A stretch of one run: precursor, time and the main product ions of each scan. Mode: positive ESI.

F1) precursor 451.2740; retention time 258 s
    (191.107, 6)
    (227.131, 3)
    (245.142, 3)
    (251.130, 6)
    (295.156, 3)
    (335.159, 3)
    (335.189, 14)
    (336.197, 3)
    (393.231, 6)
    (431.246, 5)
    (433.266, 6)
    (448.251, 3)
    (449.258, 65)
    (451.275, 100)

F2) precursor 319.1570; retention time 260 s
    (81.071, 17)
    (95.088, 16)
    (99.046, 22)
    (107.088, 19)
    (109.066, 25)
    (134.999, 18)
    (157.022, 14)
    (196.100, 16)
    (199.071, 16)
    (203.070, 79)
    (215.067, 23)
    (227.064, 15)
    (245.081, 30)
    (248.950, 22)
    (249.082, 23)
    (317.146, 15)
    (317.178, 19)
    (319.157, 100)

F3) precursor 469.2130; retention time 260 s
    (125.098, 7)
    (165.092, 7)
    (207.105, 8)
    (213.119, 7)
    (251.131, 23)
    (252.136, 6)
    (265.147, 6)
    (267.125, 7)
    (325.164, 7)
    (351.185, 12)
    (409.223, 7)
    (425.221, 12)
    (449.261, 11)
    (450.264, 7)
    (466.260, 27)
    (466.328, 7)
    (467.269, 100)
    (469.214, 46)

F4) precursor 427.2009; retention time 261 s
    (125.097, 5)
    (143.110, 3)
    (183.066, 3)
    (209.082, 23)
    (215.080, 3)
    (217.148, 5)
    (231.059, 4)
    (245.074, 3)
    (249.071, 5)
    (263.086, 4)
    (265.108, 5)
    (267.124, 5)
    (273.102, 3)
    (351.219, 7)
    (355.140, 6)
    (424.242, 6)
    (425.222, 49)
    (427.200, 100)

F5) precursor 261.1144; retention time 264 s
    (105.072, 16)
    (117.071, 7)
    (131.004, 7)
    (135.083, 8)
    (139.008, 7)
    (145.016, 7)
    (174.989, 7)
    (175.031, 12)
    (185.050, 8)
    (189.048, 7)
    (198.999, 14)
    (203.058, 10)
    (211.065, 9)
    (217.077, 8)
    (219.058, 13)
    (236.954, 8)
    (247.091, 7)
    (261.115, 100)

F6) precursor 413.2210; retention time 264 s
    (107.089, 3)
    (125.099, 4)
    (131.088, 7)
    (149.099, 15)
    (167.107, 2)
    (211.096, 2)
    (231.063, 2)
    (231.103, 4)
    (235.088, 2)
    (263.084, 4)
    (291.124, 9)
    (351.148, 13)
    (352.155, 4)
    (367.184, 2)
    (410.264, 2)
    (411.172, 15)
    (411.207, 32)
    (413.222, 100)

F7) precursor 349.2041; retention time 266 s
    (81.073, 2)
    (107.088, 3)
    (119.087, 2)
    (133.105, 2)
    (135.084, 2)
    (145.102, 2)
    (149.064, 1)
    (149.098, 5)
    (213.048, 2)
    (231.100, 2)
    (233.121, 3)
    (251.130, 4)
    (261.154, 1)
    (291.126, 2)
    (333.208, 2)
    (347.154, 4)
    (347.188, 11)
    (349.204, 100)

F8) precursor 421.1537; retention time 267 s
    (125.097, 1)
    (149.135, 1)
    (229.073, 1)
    (245.075, 1)
    (247.091, 1)
    (269.181, 2)
    (287.122, 1)
    (305.104, 1)
    (333.098, 1)
    (335.189, 2)
    (401.236, 1)
    (419.246, 17)
    (421.154, 100)

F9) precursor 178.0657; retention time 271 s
    (56.968, 7)
    (77.039, 27)
    (91.056, 5)
    (95.051, 37)
    (97.000, 6)
    (98.975, 4)
    (105.037, 100)
    (106.037, 12)
    (112.991, 13)
    (115.008, 18)
    (131.004, 7)
    (133.020, 24)
    (149.015, 10)
    (151.031, 16)
    (167.028, 8)
    (174.985, 5)

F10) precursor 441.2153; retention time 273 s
    (125.098, 3)
    (175.100, 2)
    (189.114, 4)
    (197.080, 7)
    (211.097, 7)
    (231.127, 3)
    (245.142, 4)
    (253.109, 7)
    (261.115, 2)
    (263.084, 2)
    (267.123, 12)
    (271.104, 2)
    (341.159, 1)
    (369.155, 5)
    (438.224, 1)
    (438.264, 2)
    (439.240, 5)
    (441.217, 100)

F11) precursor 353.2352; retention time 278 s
    (81.069, 2)
    (83.086, 2)
    (217.079, 2)
    (229.078, 3)
    (231.093, 2)
    (247.089, 7)
    (251.097, 2)
    (259.126, 3)
    (269.110, 6)
    (270.114, 2)
    (273.104, 2)
    (287.121, 7)
    (288.124, 3)
    (333.178, 3)
    (333.209, 2)
    (334.182, 2)
    (351.220, 30)
    (353.235, 100)

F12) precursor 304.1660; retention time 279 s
    (105.035, 32)
    (160.993, 10)
    (179.004, 28)
    (191.062, 14)
    (197.015, 60)
    (209.073, 11)
    (213.081, 11)
    (215.026, 100)
    (217.078, 11)
    (229.078, 11)
    (231.093, 29)
    (243.095, 12)
    (247.089, 19)
    (251.098, 16)
    (269.112, 59)
    (271.124, 12)
    (287.121, 65)
    (295.090, 14)

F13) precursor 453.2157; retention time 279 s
    (204.048, 4)
    (209.082, 4)
    (235.096, 4)
    (251.130, 9)
    (291.162, 5)
    (309.171, 11)
    (335.188, 7)
    (387.208, 5)
    (433.264, 10)
    (450.258, 10)
    (451.273, 100)
    (453.216, 75)

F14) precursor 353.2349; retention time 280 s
    (217.077, 3)
    (229.078, 5)
    (231.092, 3)
    (241.117, 2)
    (247.089, 7)
    (248.092, 2)
    (251.098, 2)
    (259.125, 6)
    (260.130, 2)
    (269.110, 8)
    (270.113, 4)
    (287.121, 10)
    (288.123, 5)
    (333.176, 4)
    (334.185, 2)
    (351.189, 16)
    (351.218, 23)
    (353.235, 100)

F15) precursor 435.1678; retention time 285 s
    (125.097, 2)
    (131.088, 2)
    (133.103, 2)
    (171.103, 1)
    (175.114, 8)
    (189.115, 1)
    (227.131, 2)
    (235.136, 13)
    (236.139, 2)
    (245.140, 2)
    (293.140, 1)
    (317.140, 3)
    (377.163, 10)
    (378.165, 1)
    (417.267, 2)
    (433.229, 7)
    (433.260, 6)
    (435.168, 100)

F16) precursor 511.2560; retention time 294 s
    (125.097, 4)
    (189.113, 2)
    (245.072, 2)
    (245.143, 3)
    (263.084, 3)
    (267.125, 15)
    (268.126, 2)
    (285.117, 2)
    (301.101, 2)
    (323.150, 7)
    (324.155, 2)
    (387.215, 2)
    (508.271, 2)
    (508.304, 3)
    (509.244, 9)
    (509.284, 12)
    (509.310, 15)
    (511.256, 100)

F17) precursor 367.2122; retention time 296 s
    (217.077, 8)
    (229.079, 30)
    (231.091, 6)
    (245.074, 7)
    (247.088, 45)
    (248.092, 6)
    (259.089, 10)
    (267.094, 17)
    (273.103, 8)
    (277.221, 7)
    (285.103, 35)
    (287.118, 8)
    (307.159, 6)
    (345.202, 6)
    (349.200, 7)
    (365.199, 53)
    (365.236, 35)
    (367.213, 100)

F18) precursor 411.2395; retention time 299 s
    (125.097, 4)
    (211.068, 4)
    (229.078, 11)
    (245.072, 5)
    (247.087, 20)
    (263.081, 4)
    (267.094, 16)
    (269.124, 5)
    (271.114, 4)
    (283.154, 10)
    (285.104, 59)
    (286.107, 6)
    (297.135, 10)
    (303.111, 7)
    (387.209, 10)
    (408.246, 6)
    (409.258, 44)
    (411.239, 100)

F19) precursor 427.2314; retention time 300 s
    (149.062, 5)
    (211.066, 5)
    (229.077, 12)
    (245.072, 5)
    (247.087, 29)
    (259.085, 4)
    (263.081, 4)
    (267.098, 7)
    (273.103, 4)
    (285.103, 35)
    (286.108, 5)
    (367.182, 4)
    (369.199, 5)
    (385.192, 4)
    (387.209, 15)
    (425.219, 7)
    (425.255, 10)
    (427.234, 100)

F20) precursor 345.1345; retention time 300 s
    (95.087, 27)
    (107.086, 39)
    (109.102, 35)
    (121.101, 47)
    (123.080, 38)
    (125.099, 24)
    (135.081, 28)
    (139.113, 25)
    (149.060, 28)
    (151.111, 28)
    (155.107, 27)
    (163.113, 25)
    (199.067, 30)
    (229.078, 37)
    (245.072, 32)
    (247.088, 54)
    (263.088, 26)
    (345.136, 100)

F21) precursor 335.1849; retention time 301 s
    (81.069, 7)
    (83.087, 4)
    (123.081, 5)
    (149.061, 5)
    (193.117, 6)
    (221.082, 7)
    (229.075, 6)
    (239.091, 4)
    (245.075, 6)
    (247.088, 8)
    (250.943, 9)
    (258.965, 7)
    (259.087, 5)
    (263.083, 8)
    (287.117, 5)
    (333.171, 18)
    (333.207, 28)
    (335.187, 100)

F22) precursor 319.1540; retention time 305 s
    (125.095, 4)
    (143.006, 4)
    (187.064, 4)
    (191.069, 4)
    (197.119, 17)
    (198.119, 5)
    (216.956, 4)
    (217.078, 8)
    (227.060, 4)
    (231.054, 4)
    (245.074, 8)
    (255.090, 4)
    (259.087, 4)
    (261.109, 8)
    (284.168, 4)
    (302.182, 4)
    (317.172, 9)
    (319.155, 100)

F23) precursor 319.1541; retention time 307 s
    (81.070, 8)
    (121.030, 9)
    (155.107, 14)
    (173.065, 7)
    (197.013, 9)
    (197.117, 11)
    (205.043, 8)
    (215.020, 9)
    (227.064, 8)
    (229.080, 9)
    (231.061, 10)
    (241.073, 8)
    (245.070, 10)
    (247.088, 9)
    (259.095, 9)
    (261.108, 7)
    (317.172, 10)
    (319.155, 100)

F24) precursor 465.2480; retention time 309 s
    (129.051, 4)
    (149.025, 3)
    (149.061, 10)
    (233.080, 10)
    (245.139, 2)
    (247.088, 3)
    (249.112, 4)
    (277.069, 5)
    (305.140, 2)
    (367.185, 2)
    (381.096, 7)
    (417.161, 2)
    (462.215, 2)
    (462.254, 2)
    (462.291, 2)
    (463.235, 17)
    (463.270, 20)
    (465.249, 100)

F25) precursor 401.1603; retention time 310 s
    (95.082, 1)
    (109.104, 1)
    (125.098, 1)
    (157.102, 1)
    (193.128, 1)
    (217.073, 1)
    (227.061, 1)
    (227.128, 2)
    (245.072, 3)
    (247.087, 3)
    (259.100, 1)
    (263.084, 2)
    (279.121, 1)
    (309.180, 1)
    (353.197, 1)
    (399.168, 1)
    (399.234, 2)
    (401.160, 100)

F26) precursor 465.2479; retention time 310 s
    (245.079, 36)
    (251.123, 6)
    (263.082, 9)
    (272.202, 10)
    (290.214, 65)
    (291.217, 24)
    (305.137, 9)
    (347.187, 6)
    (349.170, 8)
    (351.221, 8)
    (403.213, 10)
    (405.222, 9)
    (462.254, 10)
    (462.289, 8)
    (463.196, 45)
    (463.231, 69)
    (463.268, 79)
    (465.250, 100)

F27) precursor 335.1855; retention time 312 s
    (107.088, 5)
    (109.102, 2)
    (119.086, 2)
    (121.102, 4)
    (137.004, 3)
    (149.024, 3)
    (149.057, 4)
    (193.079, 3)
    (195.098, 6)
    (197.018, 4)
    (227.062, 5)
    (229.075, 4)
    (245.068, 6)
    (250.943, 5)
    (258.968, 7)
    (317.210, 4)
    (333.205, 36)
    (335.185, 100)

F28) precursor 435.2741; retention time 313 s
    (227.129, 2)
    (245.073, 1)
    (249.149, 2)
    (263.082, 1)
    (317.172, 2)
    (335.187, 3)
    (351.183, 2)
    (417.266, 2)
    (432.261, 3)
    (433.257, 28)
    (435.274, 100)

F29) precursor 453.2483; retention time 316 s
    (125.097, 2)
    (163.113, 3)
    (195.100, 2)
    (209.117, 3)
    (211.094, 2)
    (227.130, 3)
    (245.071, 2)
    (263.082, 2)
    (265.146, 2)
    (267.121, 1)
    (301.100, 2)
    (335.188, 3)
    (351.184, 2)
    (351.218, 3)
    (393.229, 2)
    (450.258, 4)
    (451.268, 31)
    (453.249, 100)

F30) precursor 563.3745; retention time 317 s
    (189.114, 1)
    (227.129, 2)
    (261.110, 1)
    (265.146, 1)
    (267.157, 1)
    (323.182, 1)
    (373.189, 1)
    (397.226, 1)
    (415.236, 1)
    (421.262, 1)
    (447.271, 2)
    (503.303, 1)
    (505.319, 1)
    (560.332, 1)
    (561.342, 15)
    (563.377, 100)

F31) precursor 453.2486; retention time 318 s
    (107.085, 2)
    (125.096, 2)
    (135.118, 3)
    (163.112, 2)
    (209.116, 2)
    (227.130, 4)
    (245.072, 2)
    (245.136, 1)
    (263.084, 2)
    (335.189, 2)
    (351.218, 2)
    (393.222, 1)
    (433.261, 2)
    (450.252, 2)
    (450.290, 2)
    (451.180, 1)
    (451.269, 26)
    (453.248, 100)

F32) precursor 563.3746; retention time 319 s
    (189.113, 1)
    (227.128, 2)
    (261.108, 1)
    (265.144, 1)
    (267.162, 1)
    (323.185, 2)
    (445.264, 1)
    (447.270, 2)
    (448.276, 1)
    (505.316, 2)
    (560.328, 2)
    (561.342, 22)
    (563.374, 100)

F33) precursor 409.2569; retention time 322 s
    (95.088, 3)
    (109.102, 4)
    (151.074, 3)
    (245.071, 5)
    (247.083, 3)
    (249.144, 4)
    (269.140, 3)
    (333.171, 3)
    (349.160, 4)
    (351.184, 5)
    (353.204, 5)
    (363.154, 3)
    (365.167, 4)
    (367.186, 3)
    (389.219, 3)
    (406.229, 3)
    (407.243, 35)
    (409.257, 100)

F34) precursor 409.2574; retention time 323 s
    (245.072, 7)
    (249.151, 7)
    (257.047, 4)
    (263.079, 4)
    (333.177, 4)
    (335.190, 5)
    (349.167, 5)
    (351.188, 5)
    (353.204, 8)
    (365.167, 5)
    (367.181, 6)
    (369.192, 5)
    (371.216, 7)
    (385.191, 9)
    (387.209, 5)
    (389.213, 5)
    (407.240, 45)
    (409.258, 100)

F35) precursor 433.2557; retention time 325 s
    (125.096, 2)
    (217.085, 2)
    (233.117, 3)
    (245.071, 2)
    (245.142, 2)
    (247.088, 2)
    (259.090, 3)
    (261.103, 2)
    (263.084, 2)
    (275.126, 2)
    (349.163, 6)
    (367.180, 6)
    (371.215, 2)
    (385.191, 2)
    (389.219, 2)
    (430.229, 2)
    (431.241, 16)
    (433.258, 100)

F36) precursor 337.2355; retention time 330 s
    (95.086, 11)
    (107.083, 10)
    (149.060, 11)
    (163.075, 10)
    (189.046, 10)
    (203.060, 10)
    (211.094, 25)
    (227.062, 14)
    (233.073, 10)
    (245.071, 19)
    (247.082, 13)
    (250.941, 12)
    (263.082, 27)
    (296.259, 17)
    (335.089, 26)
    (335.187, 88)
    (335.219, 100)
    (337.236, 84)

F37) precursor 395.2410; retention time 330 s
    (133.065, 4)
    (195.101, 3)
    (209.077, 3)
    (217.075, 3)
    (227.059, 9)
    (231.092, 4)
    (245.069, 24)
    (249.147, 4)
    (263.081, 26)
    (335.190, 15)
    (349.167, 3)
    (353.202, 19)
    (354.205, 3)
    (371.211, 11)
    (372.216, 3)
    (393.227, 13)
    (393.258, 10)
    (395.241, 100)

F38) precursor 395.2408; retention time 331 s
    (107.087, 2)
    (133.099, 2)
    (189.045, 2)
    (209.079, 2)
    (227.059, 7)
    (245.070, 24)
    (263.080, 30)
    (264.086, 3)
    (267.120, 2)
    (321.199, 2)
    (335.188, 6)
    (351.183, 3)
    (353.202, 10)
    (369.195, 2)
    (371.209, 10)
    (393.224, 13)
    (393.258, 12)
    (395.241, 100)

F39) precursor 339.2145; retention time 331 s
    (95.084, 8)
    (105.032, 5)
    (123.081, 5)
    (135.115, 6)
    (145.105, 6)
    (163.078, 6)
    (211.092, 14)
    (217.074, 6)
    (227.059, 6)
    (245.070, 8)
    (263.079, 5)
    (279.157, 15)
    (289.138, 5)
    (337.104, 8)
    (337.166, 6)
    (337.201, 17)
    (337.232, 24)
    (339.214, 100)

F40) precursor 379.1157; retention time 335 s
    (95.087, 4)
    (105.034, 5)
    (123.081, 2)
    (125.096, 3)
    (133.100, 2)
    (147.117, 2)
    (149.060, 6)
    (191.106, 2)
    (193.122, 2)
    (195.099, 2)
    (215.062, 2)
    (215.128, 5)
    (231.053, 3)
    (245.072, 6)
    (263.085, 2)
    (377.195, 9)
    (377.227, 13)
    (379.116, 100)

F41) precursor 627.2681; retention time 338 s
    (133.085, 8)
    (213.111, 15)
    (227.127, 35)
    (245.071, 11)
    (249.066, 8)
    (263.080, 18)
    (439.165, 38)
    (440.169, 11)
    (453.181, 23)
    (457.174, 46)
    (458.176, 9)
    (471.192, 9)
    (624.033, 36)
    (624.308, 57)
    (624.430, 8)
    (625.257, 9)
    (625.320, 34)
    (627.268, 100)

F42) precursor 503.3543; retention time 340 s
    (125.094, 1)
    (147.115, 1)
    (245.138, 1)
    (261.109, 1)
    (263.077, 1)
    (317.172, 1)
    (345.205, 1)
    (371.210, 1)
    (389.194, 1)
    (399.154, 2)
    (417.166, 2)
    (435.169, 1)
    (500.188, 2)
    (500.298, 1)
    (501.140, 1)
    (501.283, 9)
    (501.337, 12)
    (503.355, 100)

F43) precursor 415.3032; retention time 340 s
    (109.101, 2)
    (145.103, 2)
    (163.114, 1)
    (199.064, 2)
    (209.068, 1)
    (217.075, 4)
    (245.071, 2)
    (259.122, 2)
    (263.082, 2)
    (277.099, 1)
    (315.147, 1)
    (335.189, 2)
    (353.202, 4)
    (371.211, 6)
    (372.210, 3)
    (413.194, 3)
    (413.285, 17)
    (415.303, 100)

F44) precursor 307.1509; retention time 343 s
    (97.103, 6)
    (107.086, 7)
    (119.084, 7)
    (123.081, 7)
    (125.095, 11)
    (171.033, 8)
    (189.043, 20)
    (199.063, 6)
    (207.052, 9)
    (217.075, 17)
    (227.060, 35)
    (235.085, 12)
    (245.070, 100)
    (246.072, 7)
    (263.080, 60)
    (264.084, 6)
    (285.102, 10)
    (305.169, 6)

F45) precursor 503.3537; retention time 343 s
    (125.097, 2)
    (227.130, 1)
    (233.079, 1)
    (245.072, 1)
    (263.077, 2)
    (293.212, 1)
    (317.171, 9)
    (318.176, 1)
    (333.208, 1)
    (399.152, 3)
    (417.168, 2)
    (435.170, 1)
    (500.189, 2)
    (500.270, 1)
    (500.305, 1)
    (501.285, 13)
    (501.337, 19)
    (503.355, 100)

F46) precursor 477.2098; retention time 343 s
    (105.034, 5)
    (149.023, 9)
    (161.039, 13)
    (163.075, 32)
    (245.071, 5)
    (257.101, 17)
    (263.080, 6)
    (355.169, 21)
    (356.175, 6)
    (359.124, 8)
    (361.126, 14)
    (373.228, 8)
    (391.236, 5)
    (415.185, 24)
    (474.262, 7)
    (475.206, 22)
    (475.265, 45)
    (477.209, 100)

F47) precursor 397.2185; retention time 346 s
    (119.085, 11)
    (137.061, 8)
    (155.070, 9)
    (173.079, 10)
    (209.069, 9)
    (245.071, 10)
    (259.085, 8)
    (259.121, 10)
    (263.080, 10)
    (335.144, 8)
    (351.182, 7)
    (353.197, 16)
    (369.196, 14)
    (371.211, 31)
    (395.110, 30)
    (395.204, 17)
    (395.240, 13)
    (397.219, 100)

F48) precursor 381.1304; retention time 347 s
    (107.086, 3)
    (119.086, 11)
    (135.080, 5)
    (181.088, 3)
    (193.122, 4)
    (195.006, 4)
    (217.078, 4)
    (229.076, 4)
    (245.071, 9)
    (247.085, 6)
    (259.093, 5)
    (263.079, 8)
    (351.180, 4)
    (353.200, 5)
    (369.190, 4)
    (379.208, 10)
    (379.246, 8)
    (381.132, 100)

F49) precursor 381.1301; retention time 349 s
    (119.084, 7)
    (135.079, 3)
    (165.087, 3)
    (213.037, 21)
    (245.069, 5)
    (247.081, 5)
    (259.095, 5)
    (259.167, 3)
    (261.101, 4)
    (263.076, 6)
    (335.148, 4)
    (337.106, 5)
    (351.186, 4)
    (365.166, 4)
    (379.209, 7)
    (379.247, 11)
    (379.282, 5)
    (381.130, 100)

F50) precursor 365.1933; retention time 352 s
    (151.112, 8)
    (152.996, 17)
    (161.093, 8)
    (162.980, 12)
    (163.075, 7)
    (180.990, 25)
    (227.058, 7)
    (229.078, 9)
    (231.053, 7)
    (231.088, 6)
    (245.069, 16)
    (247.085, 9)
    (249.146, 100)
    (250.150, 16)
    (275.203, 9)
    (363.212, 48)
    (363.251, 11)
    (365.194, 17)

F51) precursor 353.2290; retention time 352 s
    (93.068, 9)
    (105.033, 7)
    (125.093, 7)
    (131.085, 6)
    (203.058, 8)
    (205.121, 6)
    (217.073, 8)
    (229.072, 14)
    (231.057, 7)
    (231.092, 7)
    (247.082, 13)
    (285.098, 6)
    (291.160, 6)
    (293.211, 6)
    (335.192, 9)
    (351.191, 28)
    (351.206, 31)
    (353.228, 100)

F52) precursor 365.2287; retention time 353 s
    (105.033, 7)
    (121.100, 8)
    (131.085, 8)
    (151.112, 12)
    (152.995, 27)
    (154.930, 11)
    (162.982, 12)
    (163.074, 17)
    (180.990, 31)
    (190.954, 8)
    (231.056, 16)
    (249.146, 100)
    (250.150, 12)
    (275.199, 7)
    (317.162, 13)
    (363.119, 8)
    (363.211, 36)
    (365.229, 89)

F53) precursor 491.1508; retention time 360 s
    (105.033, 39)
    (149.059, 62)
    (150.062, 7)
    (179.001, 4)
    (197.011, 6)
    (215.021, 9)
    (267.053, 7)
    (285.063, 8)
    (334.095, 100)
    (335.097, 10)
    (371.078, 14)
    (389.088, 9)
    (475.103, 32)
    (476.107, 10)

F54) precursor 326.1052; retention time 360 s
    (105.033, 81)
    (106.037, 6)
    (149.059, 100)
    (150.062, 9)
    (181.033, 5)
    (199.044, 13)
    (225.059, 11)

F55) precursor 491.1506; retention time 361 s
    (105.033, 39)
    (149.059, 61)
    (150.062, 7)
    (179.001, 4)
    (197.011, 6)
    (215.021, 9)
    (267.052, 7)
    (285.063, 8)
    (334.095, 100)
    (335.097, 10)
    (371.078, 13)
    (389.089, 9)
    (475.103, 32)
    (476.107, 9)

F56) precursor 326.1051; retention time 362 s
    (95.048, 5)
    (105.033, 83)
    (106.036, 6)
    (149.059, 100)
    (150.063, 10)
    (181.034, 5)
    (199.044, 15)
    (225.060, 13)
    (303.070, 6)

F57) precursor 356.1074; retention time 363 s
    (105.032, 61)
    (149.059, 100)
    (150.061, 5)
    (160.989, 5)
    (163.027, 5)
    (179.001, 13)
    (197.011, 17)
    (215.022, 32)
    (267.054, 9)
    (285.063, 13)
    (311.078, 13)

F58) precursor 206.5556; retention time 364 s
    (77.039, 11)
    (95.049, 24)
    (105.033, 100)
    (106.037, 10)
    (116.999, 9)
    (160.990, 20)
    (179.000, 59)
    (197.011, 96)
    (198.013, 8)

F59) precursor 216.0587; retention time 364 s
    (77.038, 12)
    (95.048, 20)
    (105.033, 100)
    (106.037, 5)
    (117.000, 8)
    (160.990, 22)
    (179.001, 51)
    (197.011, 97)

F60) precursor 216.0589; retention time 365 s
    (77.038, 10)
    (95.048, 16)
    (105.033, 100)
    (106.036, 4)
    (116.999, 5)
    (160.990, 17)
    (179.000, 48)
    (187.113, 6)
    (197.011, 81)
    (198.014, 7)

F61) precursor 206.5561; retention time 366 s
    (77.039, 12)
    (84.958, 14)
    (95.049, 20)
    (105.032, 71)
    (106.036, 14)
    (116.998, 10)
    (160.992, 20)
    (173.046, 8)
    (174.984, 10)
    (179.001, 55)
    (185.050, 10)
    (187.062, 8)
    (187.114, 8)
    (189.042, 9)
    (191.057, 9)
    (197.011, 100)
    (198.015, 10)
    (199.063, 8)

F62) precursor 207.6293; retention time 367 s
    (77.038, 15)
    (79.053, 5)
    (84.959, 13)
    (95.048, 6)
    (105.034, 100)
    (106.039, 5)
    (109.101, 6)
    (117.001, 16)
    (147.087, 7)
    (153.020, 6)
    (160.990, 19)
    (174.984, 12)
    (179.002, 44)
    (180.005, 7)
    (187.031, 5)
    (189.041, 10)
    (197.011, 73)
    (201.043, 5)

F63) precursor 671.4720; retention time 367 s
    (337.102, 48)
    (338.106, 21)
    (355.215, 16)
    (357.200, 6)
    (359.178, 5)
    (359.217, 4)
    (361.196, 5)
    (361.233, 5)
    (371.207, 9)
    (373.224, 100)
    (374.226, 20)
    (389.215, 5)
    (391.234, 34)
    (392.238, 8)
    (411.232, 7)
    (668.325, 5)
    (669.334, 18)
    (671.470, 8)

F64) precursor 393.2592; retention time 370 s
    (93.071, 2)
    (149.059, 7)
    (165.054, 6)
    (229.070, 3)
    (245.064, 7)
    (247.082, 7)
    (261.100, 5)
    (263.078, 4)
    (309.167, 2)
    (335.194, 2)
    (337.100, 4)
    (337.204, 3)
    (353.203, 3)
    (355.214, 11)
    (373.226, 21)
    (374.227, 4)
    (391.239, 14)
    (393.258, 100)

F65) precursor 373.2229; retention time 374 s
    (105.032, 17)
    (149.059, 100)
    (150.062, 6)
    (355.213, 6)
    (371.273, 10)
    (373.222, 8)

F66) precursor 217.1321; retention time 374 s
    (81.068, 12)
    (95.048, 13)
    (95.085, 21)
    (105.033, 86)
    (129.020, 14)
    (133.014, 13)
    (141.022, 15)
    (160.990, 23)
    (169.054, 16)
    (171.031, 13)
    (173.047, 14)
    (179.001, 47)
    (185.046, 16)
    (195.069, 12)
    (197.011, 84)
    (203.058, 21)
    (213.079, 15)
    (215.022, 100)

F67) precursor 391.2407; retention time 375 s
    (105.035, 4)
    (123.078, 3)
    (125.094, 4)
    (132.065, 3)
    (149.057, 10)
    (215.056, 5)
    (219.056, 2)
    (227.058, 3)
    (229.069, 4)
    (233.070, 9)
    (245.066, 5)
    (247.082, 8)
    (263.076, 5)
    (331.173, 3)
    (353.196, 3)
    (367.177, 4)
    (389.231, 6)
    (391.241, 100)

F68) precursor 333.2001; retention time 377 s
    (105.032, 26)
    (149.058, 100)
    (150.062, 13)
    (215.022, 4)
    (215.057, 5)
    (229.071, 6)
    (233.068, 7)
    (247.082, 12)
    (331.181, 4)
    (333.202, 7)

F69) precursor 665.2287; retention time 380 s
    (337.102, 67)
    (338.105, 13)
    (351.117, 100)
    (352.120, 20)

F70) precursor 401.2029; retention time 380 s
    (95.085, 5)
    (105.033, 5)
    (121.101, 4)
    (149.059, 11)
    (155.071, 5)
    (197.013, 8)
    (215.020, 10)
    (217.072, 4)
    (245.068, 4)
    (247.083, 5)
    (263.080, 7)
    (271.067, 5)
    (289.079, 8)
    (311.187, 6)
    (329.195, 7)
    (345.140, 38)
    (347.205, 4)
    (401.203, 100)

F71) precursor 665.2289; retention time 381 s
    (337.102, 67)
    (338.105, 13)
    (351.117, 100)
    (352.121, 21)

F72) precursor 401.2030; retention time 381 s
    (105.033, 5)
    (109.101, 5)
    (149.058, 6)
    (156.079, 4)
    (197.011, 4)
    (209.068, 4)
    (215.020, 9)
    (233.079, 5)
    (251.090, 7)
    (271.069, 7)
    (289.078, 8)
    (311.183, 5)
    (329.196, 5)
    (330.199, 4)
    (345.140, 37)
    (346.145, 7)
    (399.183, 4)
    (401.204, 100)

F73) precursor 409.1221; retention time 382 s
    (139.112, 7)
    (247.083, 6)
    (311.189, 15)
    (329.198, 14)
    (347.152, 7)
    (347.208, 12)
    (349.167, 7)
    (351.115, 31)
    (365.162, 23)
    (367.177, 8)
    (369.193, 12)
    (383.170, 11)
    (385.185, 9)
    (405.161, 14)
    (407.145, 7)
    (407.233, 26)
    (407.268, 8)
    (409.121, 100)

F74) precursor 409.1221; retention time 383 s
    (209.067, 7)
    (245.071, 5)
    (263.077, 10)
    (311.186, 8)
    (329.193, 9)
    (347.207, 6)
    (351.114, 12)
    (351.170, 4)
    (365.159, 19)
    (366.169, 6)
    (367.173, 10)
    (383.168, 10)
    (387.151, 7)
    (405.156, 17)
    (407.141, 6)
    (407.235, 20)
    (407.276, 5)
    (409.122, 100)

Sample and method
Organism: Homo sapiens
Instrument: impact
Study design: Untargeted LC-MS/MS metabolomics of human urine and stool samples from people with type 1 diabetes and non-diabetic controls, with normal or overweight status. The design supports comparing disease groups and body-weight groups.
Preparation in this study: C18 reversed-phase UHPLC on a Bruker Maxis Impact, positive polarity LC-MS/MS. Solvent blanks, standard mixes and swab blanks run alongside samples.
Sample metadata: method: C18 RP-UHPLC, positive mode, Bruker Maxis Impact
Project: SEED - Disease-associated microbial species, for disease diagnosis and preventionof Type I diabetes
